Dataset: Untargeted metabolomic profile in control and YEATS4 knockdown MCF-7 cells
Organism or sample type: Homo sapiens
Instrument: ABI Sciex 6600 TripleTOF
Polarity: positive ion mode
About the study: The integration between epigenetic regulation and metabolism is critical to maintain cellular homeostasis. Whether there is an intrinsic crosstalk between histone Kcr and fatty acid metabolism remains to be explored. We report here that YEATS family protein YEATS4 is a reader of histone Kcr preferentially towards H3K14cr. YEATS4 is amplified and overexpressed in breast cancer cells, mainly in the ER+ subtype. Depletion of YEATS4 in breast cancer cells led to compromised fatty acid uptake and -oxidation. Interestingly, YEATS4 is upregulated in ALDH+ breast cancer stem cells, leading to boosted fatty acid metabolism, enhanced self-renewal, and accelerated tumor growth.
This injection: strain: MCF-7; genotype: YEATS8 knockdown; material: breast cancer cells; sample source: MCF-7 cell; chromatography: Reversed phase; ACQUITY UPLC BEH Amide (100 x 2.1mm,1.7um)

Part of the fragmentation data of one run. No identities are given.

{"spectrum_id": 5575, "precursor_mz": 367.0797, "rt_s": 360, "masses": [70.0674,83.0598,127.0884,154.9796,155.0846,166.0004,166.9923,168.0145,178.9942,181.9906,196.0190,197.9836,199.9958,213.1312,228.0724,250.0746,262.0739,279.0956,294.0588,306.0648,321.0700,323.0852], "heights": [10,7,10,23,10,7,7,63,10,100,14,10,10,10,10,17,14,10,10,10,10,17]}

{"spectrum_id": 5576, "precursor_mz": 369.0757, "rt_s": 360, "masses": [81.0459,156.9735,158.9889,167.9926,170.0096,180.9909,181.9944,183.9886,187.0359,196.0249,198.0192,200.0535,201.0566,252.0676,262.0831,264.0685,279.0909,296.0601,308.0645,323.0650,325.0738,352.1999], "heights": [27,68,27,27,68,41,27,100,27,27,41,27,27,41,27,41,27,27,27,27,41,27]}

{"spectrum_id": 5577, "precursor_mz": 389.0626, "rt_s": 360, "masses": [61.0305,86.0983,101.0585,116.0795,117.0460,127.0535,129.0573,130.0395,147.0651,158.0971,175.1159,183.9829,187.0763,198.9974,201.0386,208.0085,211.0620,214.7860,236.0037,258.1212,345.2009,389.0602], "heights": [25,50,25,25,25,25,50,25,25,25,25,50,25,25,25,25,25,25,100,50,50,100]}

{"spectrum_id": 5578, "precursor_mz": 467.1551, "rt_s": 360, "masses": [155.0321,203.0602,207.0206,287.0877,335.1081,348.0686,449.1526,467.1553], "heights": [1,1,1,5,3,1,1,100]}

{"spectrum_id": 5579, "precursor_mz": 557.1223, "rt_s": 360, "masses": [42.9564,84.9287,116.0280,145.9186,149.9095,156.0750,175.8606,181.2065,191.0415,207.0206,209.0110,210.2441,236.0058,264.7792,273.8287,287.0829,335.3860,341.2590,380.0539,389.0574,467.1523,557.1218], "heights": [6,6,6,6,6,6,6,6,6,6,6,6,6,6,6,11,11,6,23,75,100,37]}

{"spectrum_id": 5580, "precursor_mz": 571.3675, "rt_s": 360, "masses": [79.0718,156.1681,173.1002,178.0647,191.0434,194.8677,199.1560,207.0206,215.1178,226.1599,244.1737,274.0474,275.8207,313.2936,357.2581,359.1066,384.9767,389.0657,403.0635,416.1555,456.3292,571.3593], "heights": [8,8,8,8,8,8,8,8,8,8,31,8,8,8,8,15,8,15,15,8,15,100]}

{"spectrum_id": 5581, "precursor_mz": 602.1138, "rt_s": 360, "masses": [70.9631,88.9354,95.0734,136.0630,191.0492,213.1128,232.1014,244.1693,280.1014,324.0585,348.0975,348.6798,349.3861,358.2682,407.2473,428.0482,456.0351,521.1504,524.0676,531.1630,542.1016,571.3660], "heights": [16,16,16,63,32,16,16,32,16,16,16,16,16,16,32,100,48,32,32,32,32,48]}

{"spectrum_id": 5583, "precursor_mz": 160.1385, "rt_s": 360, "masses": [41.0412,43.0191,44.0502,45.0586,53.0402,55.0559,57.0359,58.0658,59.0509,60.0824,73.0680,83.0521,86.0058,100.0776,101.0627,114.0444,160.1411], "heights": [2,7,4,4,2,100,3,10,25,50,3,39,2,6,38,3,7]}

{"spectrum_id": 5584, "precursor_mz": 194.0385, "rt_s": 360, "masses": [41.0259,55.0538,59.0509,60.0834,83.0509,86.0579,88.0787,91.8845,101.0641,121.0140,132.0553,135.0468,136.0990,138.0934,140.8251,146.8879,148.0416,148.8378,152.1184,152.8125,160.1304,178.9284], "heights": [21,75,50,25,75,25,21,25,100,25,25,50,21,21,21,21,25,21,21,21,50,25]}

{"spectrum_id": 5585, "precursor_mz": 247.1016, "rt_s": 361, "masses": [43.0182,44.0502,70.0686,72.0839,73.0200,74.0274,84.0464,86.0631,88.0417,104.1102,114.0549,118.0975,119.0294,127.0393,134.0524,136.0613,153.1723,184.0801,195.0129,219.0956,230.1699,232.0586], "heights": [20,100,100,80,20,40,60,60,40,20,20,40,20,40,20,60,17,20,20,20,20,20]}

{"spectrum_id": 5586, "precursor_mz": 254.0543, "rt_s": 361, "masses": [42.0385,47.9147,68.0494,72.0839,81.9963,83.9794,98.9518,100.0227,106.9920,109.9943,121.0155,138.0554,148.0228,150.0283,162.0944,166.0348,168.0127,169.0142,169.9583,171.0373,212.0555,250.2346], "heights": [21,21,50,75,25,25,25,50,50,25,25,25,100,25,25,50,25,21,21,21,25,25]}

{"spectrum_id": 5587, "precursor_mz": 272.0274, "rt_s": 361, "masses": [69.0465,75.0247,83.0662,84.9468,93.0426,107.9317,109.9722,111.1514,111.9604,118.1250,125.0041,139.0148,141.0086,146.9373,151.9832,153.0802,153.9752,165.9931,168.0181,178.9886,181.9982,213.0984], "heights": [20,60,20,60,20,20,20,20,20,80,20,40,40,20,40,20,20,60,40,100,60,40]}

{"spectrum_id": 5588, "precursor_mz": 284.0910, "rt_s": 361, "masses": [45.0332,70.0662,73.0116,76.0262,85.0323,86.0996,86.9913,89.1171,95.0652,98.0702,100.0241,110.0754,118.0333,122.0334,129.0733,130.1260,136.0630,140.0208,146.0324,185.0290,187.1109,213.1333], "heights": [6,100,6,6,11,11,6,6,6,6,17,11,11,17,11,17,11,11,11,17,28,11]}

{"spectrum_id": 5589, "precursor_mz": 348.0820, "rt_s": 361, "masses": [69.0453,74.0601,76.0446,95.0871,98.9867,109.0442,116.0719,117.0673,126.8334,127.0519,129.0733,136.0630,139.0562,156.0768,158.0812,184.0782,192.0315,202.0881,204.0548,210.0852,220.0369,276.0541], "heights": [25,25,25,25,50,25,25,25,50,50,50,100,50,50,25,50,25,50,25,25,25,25]}

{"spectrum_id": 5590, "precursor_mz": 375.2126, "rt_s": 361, "masses": [70.0733,84.0812,86.1009,103.8694,112.0943,115.0914,116.0765,126.0543,129.1052,136.0957,144.0572,158.0953,161.1225,172.9763,174.0000,175.1196,183.0652,191.0415,207.0206,215.1281,220.0098,375.2118], "heights": [9,9,19,9,9,9,9,19,19,9,9,19,9,9,19,9,9,19,100,19,28,37]}

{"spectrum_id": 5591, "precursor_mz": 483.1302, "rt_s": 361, "masses": [42.0193,48.9111,49.0173,102.0186,147.0787,182.0892,191.0395,199.9680,207.0145,224.1019,283.8016,299.8493,302.1021,307.0614,308.7877,313.7988,314.1076,315.1097,337.1152,346.1102,364.1550,483.1304], "heights": [3,3,3,3,6,3,3,3,3,3,3,3,3,3,3,3,3,3,10,3,3,100]}

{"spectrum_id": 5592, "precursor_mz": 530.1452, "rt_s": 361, "masses": [70.0533,120.0666,147.0855,182.0835,191.0434,200.0515,207.0105,282.0452,294.1504,307.0540,314.6882,336.1637,337.1075,345.0547,346.0840,353.0814,355.0117,362.0903,375.0648,384.0782,483.1335,530.1497], "heights": [11,11,11,11,22,32,11,11,11,11,11,22,11,11,11,11,11,97,32,43,43,100]}

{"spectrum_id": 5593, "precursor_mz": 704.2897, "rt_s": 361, "masses": [191.0453,200.0475,299.9052,359.1066,362.1036,368.1080,376.0916,377.2754,381.0902,385.0097,390.0643,390.7002,401.2007,449.8736,499.0286,527.1703,530.1497,536.1627,543.1131,549.1463,558.1340,704.2905], "heights": [4,8,4,12,4,16,4,4,4,4,4,4,4,4,4,8,8,43,4,8,12,100]}

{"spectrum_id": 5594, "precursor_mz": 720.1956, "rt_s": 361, "masses": [150.8315,184.0840,191.0337,207.0206,359.0853,368.0757,375.0920,376.3533,384.0865,441.9559,490.0279,491.6875,517.3747,527.1639,536.1691,543.1492,544.1453,552.1341,565.0981,574.1105,704.2756,709.3645], "heights": [12,24,12,12,12,12,24,12,24,12,12,12,12,35,100,12,12,59,24,35,62,24]}

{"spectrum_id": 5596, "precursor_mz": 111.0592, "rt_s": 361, "masses": [40.9450,42.0367,43.0431,47.0133,49.0518,50.9688,52.9145,54.0336,55.0466,56.0521,57.0551,58.0626,66.0335,67.0699,69.0489,74.8958,81.0486,82.0563,83.0651,84.0684,94.0486,111.0612], "heights": [1,1,1,1,1,1,1,5,5,5,3,2,2,2,2,2,34,100,19,3,5,3]}

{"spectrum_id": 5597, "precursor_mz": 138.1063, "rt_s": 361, "masses": [41.0098,42.0321,43.0210,50.0728,54.0336,56.0595,56.9914,59.9735,60.9505,65.0403,65.8874,68.0518,81.0498,82.0588,83.0612,94.0499,95.0626,96.0448,107.0751,109.0399,110.0534,111.0597], "heights": [21,21,25,21,21,25,21,21,21,21,21,50,75,100,25,25,75,25,25,25,25,50]}

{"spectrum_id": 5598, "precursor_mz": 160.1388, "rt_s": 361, "masses": [41.0395,43.0192,44.0512,45.0596,53.0403,55.0560,58.0680,59.0499,60.0824,83.0510,100.0805,101.0643,160.1377], "heights": [1,7,3,2,2,100,5,26,52,31,2,26,4]}

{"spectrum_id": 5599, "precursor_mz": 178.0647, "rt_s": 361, "masses": [44.0559,45.0379,46.0671,53.0393,55.0560,56.0500,58.0648,59.0509,60.0824,68.0529,70.0616,70.9810,83.0535,84.0478,89.0058,96.0490,100.0749,101.0614,112.0780,132.0845,133.0473,160.1466], "heights": [6,6,5,6,73,12,12,30,100,6,5,5,49,12,18,12,6,38,6,6,12,12]}

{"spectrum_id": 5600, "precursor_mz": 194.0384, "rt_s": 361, "masses": [42.0331,55.0205,60.9955,62.0592,62.9615,70.0698,71.0106,72.0792,73.0309,74.0251,74.9420,78.9907,82.0741,95.0626,102.0358,107.0518,121.0281,132.0490,133.0522,135.0503,148.0401,158.0885], "heights": [86,100,86,86,86,86,86,86,86,86,86,86,86,100,100,86,100,100,100,100,100,100]}

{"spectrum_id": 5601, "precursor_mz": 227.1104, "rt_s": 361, "masses": [43.0173,54.9163,70.0687,79.0506,81.0372,83.0599,84.0839,92.9018,94.0023,96.0669,98.9855,99.9372,103.0091,110.0755,124.0915,138.0952,144.9139,150.1043,158.8899,168.1477,192.0434,227.1080], "heights": [100,50,50,50,50,50,50,50,50,50,50,50,100,100,100,50,50,50,43,100,50,50]}

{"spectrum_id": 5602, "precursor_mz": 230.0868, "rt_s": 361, "masses": [42.0367,45.9660,52.9728,56.0500,58.0669,70.0687,71.0627,84.0478,97.9841,98.9729,101.9648,123.0448,133.0716,142.0839,144.8327,146.9205,150.9474,155.0900,158.0655,159.9635,168.1550,173.0986], "heights": [3,2,2,3,100,14,3,5,3,3,3,3,5,3,2,2,2,2,2,2,3,3]}

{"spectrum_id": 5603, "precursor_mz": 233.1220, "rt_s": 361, "masses": [48.0189,55.0601,56.0521,58.0637,70.0651,72.0816,80.1062,102.0613,118.0579,129.0671,132.0167,142.0253,152.0770,157.8253,158.9183,159.1203,161.1727,165.8015,167.0488,192.8720,206.2592,226.9641], "heights": [7,14,14,14,7,100,7,7,7,7,7,7,7,6,6,6,6,6,7,7,7,7]}

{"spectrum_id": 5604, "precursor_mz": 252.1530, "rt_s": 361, "masses": [59.0499,60.0813,73.0285,80.8892,82.0321,86.0997,99.0554,101.0657,102.0557,104.1103,108.0341,110.0608,111.0508,119.0648,120.1022,132.1120,144.0726,152.0788,170.0868,195.0092,196.9767,234.1574], "heights": [3,7,7,3,3,7,3,10,3,100,3,3,3,3,3,7,7,7,7,10,7,7]}

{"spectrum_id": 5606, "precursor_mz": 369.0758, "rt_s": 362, "masses": [70.0663,77.0949,80.9019,104.1089,125.0027,129.1645,130.0332,151.1305,156.9737,165.9951,167.9892,170.0117,174.9878,183.9832,198.0215,201.0608,212.0005,241.1638,262.0447,264.0711,279.0655,281.0858], "heights": [18,9,9,18,9,9,9,9,36,9,18,36,9,100,27,18,18,18,18,18,18,18]}

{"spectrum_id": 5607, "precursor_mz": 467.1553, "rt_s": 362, "masses": [104.1103,116.8577,118.9284,154.9116,155.0358,189.9613,197.9760,199.9345,203.0585,204.9896,217.2692,221.0285,243.0181,271.2769,280.1018,287.0857,299.0787,335.1188,362.0961,371.0886,449.1383,467.1529], "heights": [2,1,1,1,1,1,1,1,2,1,1,1,1,1,2,7,1,2,1,1,2,100]}

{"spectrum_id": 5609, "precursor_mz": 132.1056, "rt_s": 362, "masses": [41.0422,42.0230,43.0302,44.0521,51.0271,55.0580,56.0511,57.0604,58.0680,58.9613,62.9336,67.0607,68.0518,69.0723,71.0497,72.0542,73.0669,75.1039,77.0431,79.0581,86.0632,90.0616], "heights": [35,3,12,100,3,3,3,3,9,3,9,3,51,41,3,3,6,3,9,15,38,12]}

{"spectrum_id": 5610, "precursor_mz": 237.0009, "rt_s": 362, "masses": [43.0606,43.9738,45.9422,50.8966,68.0483,79.0544,80.0496,84.9845,91.0566,108.0472,125.0734,146.0666,157.0230,158.0408,158.9803,160.1555,160.8820,172.8435,180.0867,190.9446,192.1135,216.9710], "heights": [9,7,7,9,9,9,17,9,9,17,100,9,9,7,7,7,7,9,9,9,9,9]}

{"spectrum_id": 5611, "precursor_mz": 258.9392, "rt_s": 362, "masses": [45.0351,60.0813,61.0855,71.0734,72.0768,86.0984,87.1015,98.9855,104.1089,105.1136,125.0043,126.0072,166.0658,167.0724,184.0804,185.0828], "heights": [1,7,4,2,1,12,20,5,45,100,38,9,3,7,6,10]}

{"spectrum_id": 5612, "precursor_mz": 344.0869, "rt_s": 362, "masses": [45.0332,60.0846,61.0866,70.0687,71.0734,86.0997,86.9114,87.0976,98.9855,104.1089,105.1122,125.0043,126.0072,166.0712,167.0670,169.1405,184.0785,185.0828,266.9955,285.0107,327.0943,344.0821], "heights": [3,4,7,11,3,25,4,16,14,52,100,48,7,4,11,7,6,10,4,4,6,6]}

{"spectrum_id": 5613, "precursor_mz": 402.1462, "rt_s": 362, "masses": [70.0698,86.1010,104.1046,139.0017,169.1442,191.0514,192.8076,216.1024,221.0244,241.1376,255.1340,258.1147,273.1086,276.7788,278.0850,279.0631,298.0127,309.0993,327.1096,357.1205,385.1123,402.1476], "heights": [20,40,40,20,20,20,20,20,20,20,20,20,80,20,20,20,40,40,40,80,40,100]}

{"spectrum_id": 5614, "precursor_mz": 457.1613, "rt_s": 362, "masses": [86.0971,104.1089,148.0503,164.9268,191.0495,198.9798,200.0478,208.9869,221.0244,221.7500,226.9048,243.0115,276.2694,279.2393,280.1018,281.0999,282.0126,283.3003,288.0294,289.8091,290.8556,302.0756], "heights": [6,30,2,3,2,10,11,2,41,2,3,2,2,2,100,2,2,2,2,2,2,2]}

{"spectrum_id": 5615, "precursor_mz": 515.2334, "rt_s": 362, "masses": [104.1103,258.1215,515.2358], "heights": [22,100,3]}

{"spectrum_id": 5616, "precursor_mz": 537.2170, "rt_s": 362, "masses": [104.1103,221.0244,258.1215,280.1041,537.2215], "heights": [10,6,2,100,3]}

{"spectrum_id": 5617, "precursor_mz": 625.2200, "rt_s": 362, "masses": [104.1075,221.0244,280.1018,457.1588,537.2215,625.2194], "heights": [7,10,100,2,5,1]}

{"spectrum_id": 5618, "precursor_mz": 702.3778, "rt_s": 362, "masses": [104.1075,120.0129,191.0378,197.8949,237.0371,251.1517,258.1147,268.1725,280.1018,281.1023,296.0702,361.2035,375.2069,378.0761,396.2678,401.2322,448.1589,537.2150,538.2155,569.3329,618.1377,702.3832], "heights": [17,6,6,6,6,6,17,11,30,11,11,6,6,6,6,11,11,23,11,17,23,100]}

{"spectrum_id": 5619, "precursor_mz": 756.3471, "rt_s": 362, "masses": [104.1103,199.8133,205.2412,206.8975,280.1041,281.0952,296.0822,468.2167,486.2188,504.2354,537.2150,555.2500,569.3362,573.2630,591.2595,610.1969,612.2816,702.3832,720.3411,738.3422,754.0203,756.3491], "heights": [6,3,3,3,8,6,6,6,6,6,6,6,6,6,11,6,6,14,6,8,6,100]}

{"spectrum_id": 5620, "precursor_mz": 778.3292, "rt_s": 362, "masses": [104.1103,132.1346,177.0668,203.9286,236.9008,251.7935,259.9786,263.1060,269.0962,278.0569,280.1112,329.1309,399.3568,521.2313,529.0992,602.1901,618.1761,632.2108,705.2690,720.3109,756.3491,778.3284], "heights": [19,5,5,5,5,5,5,5,5,5,10,5,5,10,19,10,10,19,10,10,31,100]}

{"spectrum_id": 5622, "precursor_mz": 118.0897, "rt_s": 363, "masses": [41.0412,42.0349,43.0191,44.0502,45.0379,46.9208,53.0392,54.0377,54.8913,55.0570,56.0510,57.0349,58.0690,59.0520,72.0828,83.0586,101.0600,101.9335,118.0915], "heights": [3,2,6,1,2,1,3,1,2,100,43,3,33,37,5,1,2,1,3]}

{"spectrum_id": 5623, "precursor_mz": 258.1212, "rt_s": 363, "masses": [45.0351,60.0824,71.0745,86.0997,98.9868,104.1160,125.0042,166.0693,184.0803], "heights": [1,12,3,42,4,100,66,12,23]}

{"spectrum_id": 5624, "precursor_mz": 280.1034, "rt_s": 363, "masses": [60.0835,71.0745,86.0984,98.9854,104.1103,125.0042,166.0711,176.9975,184.0803,221.0263], "heights": [6,3,32,2,100,17,6,1,10,57]}

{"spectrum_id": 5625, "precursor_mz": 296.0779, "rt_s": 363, "masses": [60.0835,71.0733,86.0984,104.1088,162.9527,221.0263,237.0024,296.0797], "heights": [1,4,28,100,2,26,5,1]}

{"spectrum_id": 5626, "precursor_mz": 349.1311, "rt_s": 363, "masses": [58.9969,76.0250,84.0452,86.0984,104.1103,116.0175,126.0607,130.0524,142.0353,153.0699,154.0503,162.0247,170.0317,171.0797,179.0602,183.0692,199.0610,215.0602,227.0529,229.0733,245.0641,291.0759], "heights": [3,15,47,6,13,5,11,43,61,5,6,12,41,100,3,3,11,3,7,5,14,5]}

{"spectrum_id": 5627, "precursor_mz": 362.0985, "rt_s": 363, "masses": [60.0813,71.0721,86.0984,104.1088,105.1121,125.0026,135.0127,166.0693,179.0207,184.0765,184.9699,207.0308,221.0263,228.9798,254.9992,266.1051,266.9977,280.1016,285.0105,303.0215,344.0871,362.0959], "heights": [9,9,100,35,5,15,10,34,17,31,4,6,10,21,4,37,33,3,62,4,66,45]}

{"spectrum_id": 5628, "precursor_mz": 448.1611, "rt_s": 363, "masses": [60.0835,63.0429,71.0745,85.1011,86.0984,102.0570,104.1103,125.0058,126.1081,166.0657,179.0169,184.0803,191.0494,198.9817,221.0242,228.9755,266.1051,267.0045,280.1016,285.0081,344.0845,362.1066], "heights": [1,2,3,1,20,1,25,4,1,5,3,4,3,2,47,2,6,4,100,5,7,7]}

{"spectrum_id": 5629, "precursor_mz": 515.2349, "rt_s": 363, "masses": [104.1103,258.1214,515.2292], "heights": [23,100,1]}

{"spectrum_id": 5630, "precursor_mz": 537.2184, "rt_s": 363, "masses": [86.0971,104.1103,221.0263,258.1191,280.1040,537.2179], "heights": [1,12,9,3,100,4]}

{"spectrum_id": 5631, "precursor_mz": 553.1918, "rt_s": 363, "masses": [86.1010,104.1103,221.0263,237.0002,280.1040,296.0797,537.2179], "heights": [1,12,5,6,50,100,2]}

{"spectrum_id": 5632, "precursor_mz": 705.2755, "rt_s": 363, "masses": [86.1023,104.1088,191.0494,207.2088,221.0221,237.0045,258.1236,272.1385,280.1016,296.0772,361.2193,446.7822,448.1616,456.0924,500.1346,537.2212,538.2314,545.1788,553.2050,559.1808,616.2171,705.2686], "heights": [2,23,2,3,5,6,3,2,79,100,5,2,96,6,2,71,2,10,2,2,2,96]}

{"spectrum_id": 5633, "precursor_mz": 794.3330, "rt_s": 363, "masses": [104.1088,280.1040,361.2219,537.2179,794.3317], "heights": [3,8,1,83,100]}

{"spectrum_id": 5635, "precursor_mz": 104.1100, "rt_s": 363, "masses": [41.0403,42.0358,43.0228,43.9263,44.0512,44.9060,45.0370,45.9860,47.0393,48.0422,48.9151,49.9784,52.9952,53.9830,54.9132,56.0258,58.0669,59.0747,60.0846,74.0492,88.0787,104.1117], "heights": [2,2,2,2,28,2,29,2,2,2,2,2,2,2,2,2,94,14,100,2,2,13]}

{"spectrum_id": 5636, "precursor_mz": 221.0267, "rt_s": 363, "masses": [56.9648,58.0680,60.0802,65.9672,71.0674,72.9432,73.8957,83.0420,86.0984,96.0158,104.1131,111.9248,112.9904,124.0084,125.0136,140.0076,149.1655,160.1839,162.9527,179.1034,184.0784,189.0983], "heights": [25,50,75,50,25,25,25,25,50,25,50,25,25,100,50,50,25,50,25,25,50,25]}

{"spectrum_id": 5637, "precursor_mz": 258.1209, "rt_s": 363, "masses": [45.0351,60.0824,71.0757,86.0997,98.9868,104.1189,125.0042,166.0693,184.0803], "heights": [2,17,4,53,5,100,88,15,28]}

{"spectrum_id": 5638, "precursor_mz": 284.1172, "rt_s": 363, "masses": [60.0835,71.0757,86.0997,98.9868,101.0430,104.1103,125.0042,166.0675,184.0822,207.0308,266.1051], "heights": [8,2,32,4,2,100,57,10,16,1,2]}

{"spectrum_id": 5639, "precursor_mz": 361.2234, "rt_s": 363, "masses": [58.0680,60.0824,71.0769,86.0971,98.9840,104.1103,125.0026,135.0127,166.0693,178.0311,184.0765,184.9718,206.0331,221.0242,227.9813,265.1065,266.0042,266.1097,280.1087,284.0149,298.1193,343.0920], "heights": [1,6,3,22,2,100,4,3,9,4,4,3,2,4,3,5,7,2,3,9,2,12]}

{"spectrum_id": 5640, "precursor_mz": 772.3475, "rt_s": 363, "masses": [104.1103,258.1191,515.2388], "heights": [2,13,100]}

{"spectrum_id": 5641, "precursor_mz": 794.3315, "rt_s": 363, "masses": [104.1088,280.1040,361.2246,515.2355,537.2179,794.3356], "heights": [2,8,1,2,80,100]}

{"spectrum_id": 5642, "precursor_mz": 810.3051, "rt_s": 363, "masses": [104.1074,280.1040,296.0772,361.2246,537.2179,553.1918,794.3317,810.3062], "heights": [2,6,23,2,59,54,100,23]}

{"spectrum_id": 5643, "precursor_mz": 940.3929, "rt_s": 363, "masses": [104.1088,296.0772,361.2086,537.2049,553.1885,683.2991,691.2128,728.4275,735.2404,791.8343,794.3237,802.3408,810.3102,940.3854], "heights": [2,12,1,2,38,2,1,1,4,2,100,2,31,25]}
